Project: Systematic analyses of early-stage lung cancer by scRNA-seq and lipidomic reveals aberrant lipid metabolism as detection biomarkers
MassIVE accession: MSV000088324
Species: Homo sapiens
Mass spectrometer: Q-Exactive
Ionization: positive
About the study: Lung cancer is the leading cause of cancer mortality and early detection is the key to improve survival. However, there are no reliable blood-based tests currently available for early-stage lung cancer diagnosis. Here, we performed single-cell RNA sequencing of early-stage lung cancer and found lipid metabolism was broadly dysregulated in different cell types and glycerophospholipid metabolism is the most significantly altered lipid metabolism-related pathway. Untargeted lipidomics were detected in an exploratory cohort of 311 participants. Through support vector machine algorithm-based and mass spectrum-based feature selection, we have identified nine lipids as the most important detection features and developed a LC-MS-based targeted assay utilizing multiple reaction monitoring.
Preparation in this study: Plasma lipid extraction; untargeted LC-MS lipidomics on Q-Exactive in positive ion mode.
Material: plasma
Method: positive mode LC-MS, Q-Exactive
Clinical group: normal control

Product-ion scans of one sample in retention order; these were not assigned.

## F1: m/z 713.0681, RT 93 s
(640.5241 4); (558.0880 5); (475.5067 5); (394.9794 5); (393.0495 22);
(391.0566 6); (342.0445 9); (340.0487 51); (338.0509 72); (336.0533 16);
(289.0421 7); (287.0436 49); (285.0475 82); (283.0497 30); (232.0432 4);
(181.0382 25); (179.0407 100); (177.0436 89); (91.9307 44); (90.0612 7);
(88.0641 19); (82.0669 3); (73.0348 4); (71.0378 18)

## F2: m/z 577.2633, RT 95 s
(577.2634 100); (469.0433 6); (468.5446 7); (446.2237 7); (445.2205 73);
(180.9029 5); (116.9738 4); (91.9320 8)

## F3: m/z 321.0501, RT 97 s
(321.0503 36); (203.0820 3); (196.0455 5); (195.0420 100); (179.0470 4);
(174.0762 5); (165.0314 18); (127.0158 21); (113.0003 20); (83.0499 45);
(71.0499 4)

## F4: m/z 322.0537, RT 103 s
(322.0540 8); (245.0787 4); (227.0681 4); (197.0604 4); (196.0455 16);
(195.0421 100); (179.0470 5); (165.0314 20); (127.0158 52); (113.0003 22);
(97.0055 8); (84.0532 6); (83.0499 50); (71.0499 7)

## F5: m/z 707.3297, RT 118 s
(643.2780 4); (611.2482 5); (556.2645 8); (555.2600 7); (525.2416 4);
(524.2399 13); (492.2141 17); (404.1921 15); (403.1869 100); (388.1627 19);
(373.1387 19); (194.0818 4); (184.0736 4); (59.0612 12)

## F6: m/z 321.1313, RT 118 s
(321.1313 100); (306.1839 2); (305.1808 5); (304.1733 3); (292.1728 2);
(195.0432 1); (127.0157 2); (59.0611 2)

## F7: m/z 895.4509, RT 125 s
(895.4598 6); (765.2988 4); (584.0175 4); (539.7445 4); (524.9173 4);
(465.1793 29); (437.1948 8); (433.1552 5); (416.2137 4); (415.2110 33);
(399.2447 17); (398.2419 46); (331.1293 5); (232.1904 4); (184.0727 5);
(165.0312 3); (136.0833 4); (135.0806 27); (120.0891 8); (119.0859 100);
(104.1073 4); (91.9335 15); (91.9274 8); (83.0499 5); (75.0934 4);
(69.0340 5)

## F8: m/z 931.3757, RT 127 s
(518.1769 15); (517.1736 100); (437.1940 13)

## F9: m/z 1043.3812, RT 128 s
(550.2033 11); (549.1996 79); (518.1771 13); (517.1736 100); (127.0157 6)

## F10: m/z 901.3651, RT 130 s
(488.1663 14); (487.1628 100); (438.1976 9); (437.1942 12)

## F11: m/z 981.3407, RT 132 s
(519.1861 9); (518.1772 24); (517.1740 100); (488.1682 6); (487.1631 43)

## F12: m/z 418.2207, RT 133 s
(301.1568 6); (245.0939 18); (189.0315 22); (121.0926 18); (120.0893 71);
(119.0860 100); (91.0548 4)

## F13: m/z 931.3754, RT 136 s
(518.1771 14); (517.1739 100); (437.1942 12)

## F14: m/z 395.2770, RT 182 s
(395.2773 100); (59.0613 13)

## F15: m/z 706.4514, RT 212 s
(260.1727 11); (259.1695 100); (203.1075 17); (59.0612 10); (57.0707 3)

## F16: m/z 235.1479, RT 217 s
(235.1486 83); (221.1281 13); (220.1249 100); (194.1547 9); (159.0654 17);
(118.1229 12); (91.9298 5)

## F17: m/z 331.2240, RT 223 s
(331.2245 100); (329.6573 2); (220.1236 2); (114.1484 2); (106.0868 2);
(97.1020 2); (91.9322 3); (88.0762 2); (59.0611 3)

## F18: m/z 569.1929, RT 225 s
(569.1931 13); (184.0737 7); (104.1076 5); (89.0603 4); (84.9120 100);
(59.0613 28)

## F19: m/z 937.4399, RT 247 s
(660.2919 25); (659.2888 100); (302.1436 8); (301.1416 97)

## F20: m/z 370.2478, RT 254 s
(370.2490 24); (335.2751 18); (334.2721 100); (333.2397 4); (147.0652 6);
(129.0549 9); (111.0445 6); (101.0601 7); (71.0862 5); (59.0611 5)

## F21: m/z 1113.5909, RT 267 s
(692.3162 23); (691.3139 100); (184.0735 19)

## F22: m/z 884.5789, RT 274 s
(866.5611 5); (184.0736 100); (124.9996 11); (91.9301 3); (86.0972 19)

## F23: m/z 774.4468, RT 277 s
(774.4438 5); (702.3641 4); (701.3589 11); (401.2096 11); (245.0937 7);
(241.0626 5); (189.0315 11); (83.0499 4); (74.0972 100); (73.0769 3)

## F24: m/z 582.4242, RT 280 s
(525.3747 6); (524.3727 28); (184.0737 100); (125.0002 7); (91.9288 3);
(86.0971 13); (73.0291 4); (59.0611 5)

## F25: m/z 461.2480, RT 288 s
(403.1944 10); (345.1434 10); (201.0339 9); (160.0067 13); (142.9808 6);
(141.9961 9); (91.9294 8); (59.0613 100)

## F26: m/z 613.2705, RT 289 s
(613.2698 54); (558.2113 6); (557.2070 29); (314.1237 9); (313.1203 100);
(283.1108 6); (245.0944 7); (241.0632 4); (227.0470 14); (189.0315 25);
(181.0266 4); (175.0157 9); (147.0805 5); (129.0703 4); (89.0602 5);
(83.0499 57); (57.0708 6); (55.0550 5)

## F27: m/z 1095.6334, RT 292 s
(692.3163 12); (691.3143 39); (428.3070 13); (427.3036 100); (184.0738 12);
(91.9287 6); (86.0970 3)

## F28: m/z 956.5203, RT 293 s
(956.5161 21); (185.0768 8); (184.0737 100); (125.0001 10); (104.1075 4);
(91.9317 9); (86.0972 22)

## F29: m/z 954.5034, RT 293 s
(954.5157 18); (184.0737 100); (125.0000 12); (91.9341 7); (91.9279 7);
(86.0970 19)

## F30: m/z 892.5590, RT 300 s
(892.5486 13); (763.4069 7); (541.2830 3); (260.1730 13); (259.1696 88);
(220.1051 7); (219.1749 9); (219.1019 100); (203.1075 16); (184.0741 18);
(163.1121 4); (163.0391 55); (104.1075 9); (91.9285 3); (86.0969 4)

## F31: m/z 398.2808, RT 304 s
(398.2800 31); (363.3072 17); (362.3036 100); (348.2880 6); (59.0613 14)

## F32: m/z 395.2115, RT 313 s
(395.2067 7); (358.2412 18); (357.2378 34); (355.2718 3); (354.2701 47);
(353.2666 100); (195.1229 4); (89.0603 4); (82.9456 74); (80.9486 20);
(59.0613 75)

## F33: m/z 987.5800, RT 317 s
(987.5858 25); (970.5707 7); (932.5189 5); (931.5164 11); (915.5089 4);
(914.5128 41); (913.5071 100); (912.4980 9); (885.5126 10); (875.4474 7);
(874.4442 10); (873.4368 6); (697.4988 4); (692.3499 4); (691.3443 3);
(635.2902 4); (184.0735 46); (125.0003 7); (104.1075 5); (91.9301 9);
(86.0970 11)

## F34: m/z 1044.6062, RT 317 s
(1044.6161 5); (1008.5256 4); (714.5155 21); (713.5121 37); (660.2896 11);
(659.2878 45); (409.3119 5); (408.3090 36); (406.2927 14); (362.3027 20);
(301.2116 5); (266.1728 40); (251.1817 4); (250.1779 100); (249.1696 6);
(248.1618 5); (236.1624 24); (222.1822 11); (221.1752 54); (220.1677 9);
(206.1521 10); (192.1356 5); (185.0771 4); (184.0737 90); (178.1198 10);
(164.1049 7); (150.0886 8); (136.0736 5); (125.0002 15); (122.0579 5);
(104.1072 4); (94.0270 21); (91.9303 6); (86.0971 19); (81.0192 49)

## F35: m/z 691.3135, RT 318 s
(691.3102 100); (525.2226 3); (479.1116 3); (453.3000 6); (375.8182 3);
(371.0074 3); (344.9911 3); (323.0979 3); (187.1506 2); (184.0739 5);
(181.0255 3); (91.9316 4); (83.0806 3); (83.0501 2); (59.0611 3)

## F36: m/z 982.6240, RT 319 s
(555.2187 4); (260.1735 12); (259.1695 100); (219.1752 3); (219.1010 5);
(203.1071 24); (188.0837 4); (184.0737 19); (163.0390 4); (86.0971 6)

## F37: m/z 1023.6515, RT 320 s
(966.5137 8); (479.7780 6); (387.8706 6); (355.0352 6); (311.2804 6);
(284.9081 5); (259.1700 23); (184.0739 100); (125.0000 8); (112.1027 6);
(91.9323 26); (86.0972 19)

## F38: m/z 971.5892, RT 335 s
(971.5858 100); (719.4152 4); (715.5154 3); (693.3942 7); (529.2798 6);
(443.2440 5); (369.2047 5); (259.1709 4); (219.1751 3); (184.0736 62);
(125.0001 9); (107.9562 4); (86.0971 17)

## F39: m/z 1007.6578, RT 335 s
(185.0768 4); (184.0737 100); (124.9997 14); (86.0971 26)

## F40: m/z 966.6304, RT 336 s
(260.1726 13); (259.1694 100); (203.1069 22); (188.0833 4); (184.0737 12);
(86.0971 3)
